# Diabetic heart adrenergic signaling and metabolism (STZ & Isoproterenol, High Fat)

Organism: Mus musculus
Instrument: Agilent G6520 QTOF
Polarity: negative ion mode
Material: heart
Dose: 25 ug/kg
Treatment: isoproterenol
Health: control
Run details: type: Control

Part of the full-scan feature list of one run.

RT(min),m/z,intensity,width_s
3.97,291.221,2.8e3,14
3.97,1130.743,1.7e3,22
3.97,736.495,1.2e3,16
3.99,161.037,3.3e3,37
3.99,363.309,3.3e3,15
3.99,682.566,2.0e3,47
3.99,789.513,1.8e3,57
3.99,592.841,1.3e3,9
3.99,464.308,1.2e3,20
4.01,289.206,2.7e3,14
4.01,263.225,1.6e3,11
4.01,347.218,1.4e3,8
4.02,321.230,4.2e3,12
4.02,180.050,2.5e3,21
4.02,379.230,2.1e3,8
4.02,824.503,1.2e3,9
4.04,821.503,3.3e3,40
4.04,585.464,3.0e3,14
4.04,822.525,2.3e3,33
4.04,420.292,1.6e3,17
4.06,463.307,3.4e3,15
4.06,793.513,2.8e3,27
4.06,507.289,1.7e3,6
4.06,318.993,1.6e3,40
4.06,1066.815,1.4e3,12
4.06,827.493,1.3e3,26
4.06,480.287,1.2e3,12
4.06,717.472,1.1e3,7
4.07,418.279,3.3e3,13
4.07,788.510,3.1e3,70
4.07,1070.753,1.8e3,13
4.07,491.291,1.7e3,10
4.07,746.484,1.4e3,19
4.07,802.531,1.3e3,22
4.07,642.534,1.3e3,116
4.07,800.520,1.2e3,30
4.09,784.466,4.2e3,29
4.09,261.211,2.4e3,16
4.09,778.527,1.8e3,12
4.09,685.371,1.6e3,22
4.09,1034.744,1.6e3,11
4.09,684.573,1.5e3,29
4.09,632.472,1.5e3,21
4.09,592.341,1.3e3,30
4.09,597.405,1.2e3,9
4.09,131.026,1.2e3,27
4.11,369.103,2.5e3,67
4.11,826.492,1.9e3,38
4.11,373.220,1.4e3,9
4.11,559.446,1.4e3,8
4.12,557.435,3.1e3,11
4.12,1082.745,3.1e3,17
4.12,745.482,2.9e3,16
4.12,457.263,2.8e3,10
4.12,1106.745,2.4e3,15
4.12,299.245,1.9e3,17
4.12,1058.746,1.5e3,16
4.12,848.517,1.2e3,17
4.12,555.420,1.0e3,4
4.14,1060.759,2.6e3,12
4.14,717.454,1.9e3,15
4.14,174.022,1.8e3,27
4.14,101.018,1.8e3,46
4.16,352.315,2.3e3,17
4.16,71.010,2.2e3,39
4.16,829.514,1.2e3,12
4.16,273.173,1.2e3,7
4.16,764.495,1.2e3,9
4.16,797.501,9.6e2,6
4.17,297.127,2.6e3,28
4.17,1083.750,2.1e3,17
4.17,433.264,2.1e3,12
4.17,349.197,1.8e3,5
4.17,394.279,1.4e3,5
4.17,1198.184,1.4e3,12
4.17,893.537,1.1e3,14
4.17,533.436,1.1e3,7
4.17,798.506,8.7e2,23
4.19,130.183,9.9e2,14
4.19,357.192,9.0e2,12
4.19,107.029,8.0e2,20
4.21,743.458,4.0e3,26
4.21,1174.184,3.6e3,10
4.21,467.302,2.5e3,10
4.21,239.118,2.3e3,12
4.21,263.190,2.0e3,10
4.21,335.209,1.6e3,7
4.21,205.186,1.0e3,8
4.21,241.075,9.9e2,7
4.22,85.024,3.0e3,64
4.22,661.372,1.6e3,9
4.22,852.511,1.5e3,34
4.22,921.604,1.2e3,13
4.22,481.286,8.7e2,5
4.24,198.065,2.5e3,32
4.24,850.527,2.0e3,31
4.24,947.604,1.4e3,24
4.24,195.129,1.3e3,11
4.24,925.466,1.1e3,19
4.24,465.282,1.0e3,8
4.24,154.939,8.4e2,21
4.26,271.103,3.7e3,13
4.26,218.024,2.1e3,71
4.26,325.200,1.7e3,10
4.26,876.543,1.4e3,20
4.26,311.156,1.4e3,9
4.26,289.054,1.1e3,9
4.26,359.103,1.1e3,24
4.26,210.064,8.9e2,13
4.26,537.297,8.1e2,4
4.27,745.472,2.3e3,10
4.27,557.267,2.2e3,18
4.27,407.293,1.0e3,8
4.29,211.070,2.2e3,53
4.29,313.207,1.3e3,7
4.29,535.288,1.1e3,15
4.29,848.507,1.1e3,20
4.31,877.554,8.1e2,15
4.32,271.215,4.3e3,13
4.32,255.122,3.1e3,17
4.32,143.027,2.6e3,59
4.32,797.508,1.2e3,21
4.32,991.921,9.0e2,92
4.34,383.263,1.0e3,12
4.36,531.255,1.6e3,20
4.36,1148.167,1.4e3,12
4.36,777.504,1.2e3,27
4.36,820.501,1.2e3,14
4.36,343.107,1.0e3,13
4.36,125.017,8.4e2,16
4.36,557.329,8.3e2,9
4.36,439.269,8.1e2,9
4.37,156.056,2.2e3,27
4.37,512.289,1.6e3,18
4.37,176.034,1.3e3,14
4.39,297.131,1.6e3,13
4.39,283.019,1.6e3,8
4.39,600.214,1.4e3,61
4.39,609.352,1.3e3,24
4.39,533.270,1.3e3,15
4.39,422.218,8.2e2,21
4.41,321.228,3.9e3,18
4.41,465.126,1.5e3,8
4.41,235.161,1.4e3,12
4.41,471.064,8.5e2,21
4.42,1037.041,2.0e3,44
4.42,555.137,1.4e3,18
4.42,479.156,1.1e3,75
4.42,573.377,1.1e3,25
4.42,554.145,8.0e2,19
4.44,819.503,1.7e3,43
4.44,443.114,1.3e3,21
4.44,233.144,1.1e3,14
4.44,285.254,8.8e2,7
4.46,235.158,1.4e3,14
4.46,224.054,1.3e3,11
4.47,118.069,3.0e3,36
4.47,359.209,2.8e3,20
4.47,960.595,2.7e3,18
4.47,367.334,1.7e3,15
4.47,214.179,1.3e3,17
4.49,166.021,4.1e3,40
4.49,360.993,9.4e2,34
4.49,172.948,8.7e2,7
4.51,311.207,1.9e3,17
4.51,318.202,1.8e3,14
4.51,465.135,1.6e3,18
4.51,134.887,1.4e3,56
4.51,124.000,1.1e3,40
4.52,269.115,4.1e3,24
4.52,268.189,2.8e3,8
4.52,599.212,2.7e3,92
4.52,469.314,9.3e2,13
4.54,299.188,2.5e3,14
4.54,341.314,9.3e2,6
4.54,485.268,8.7e2,11
4.55,340.316,3.9e3,28
4.55,229.138,1.5e3,11
4.55,921.594,1.3e3,40
4.55,176.032,1.2e3,4
4.55,343.054,1.1e3,7
4.55,291.181,8.3e2,10
4.57,190.008,3.8e3,74
4.57,341.062,2.7e3,58
4.57,265.168,2.0e3,12
4.57,211.159,1.8e3,17
4.57,355.242,1.4e3,9
4.57,249.177,1.0e3,6
4.57,357.031,8.2e2,20
4.59,409.290,1.6e3,20
4.59,283.020,1.5e3,19
4.59,332.253,1.3e3,33
4.59,157.113,1.3e3,20
4.59,885.579,1.0e3,42
4.59,302.206,9.9e2,13
4.60,299.244,4.3e3,20
4.60,285.090,2.7e3,70
4.60,203.985,1.1e3,42
4.60,804.503,9.7e2,17
4.60,391.272,8.4e2,14
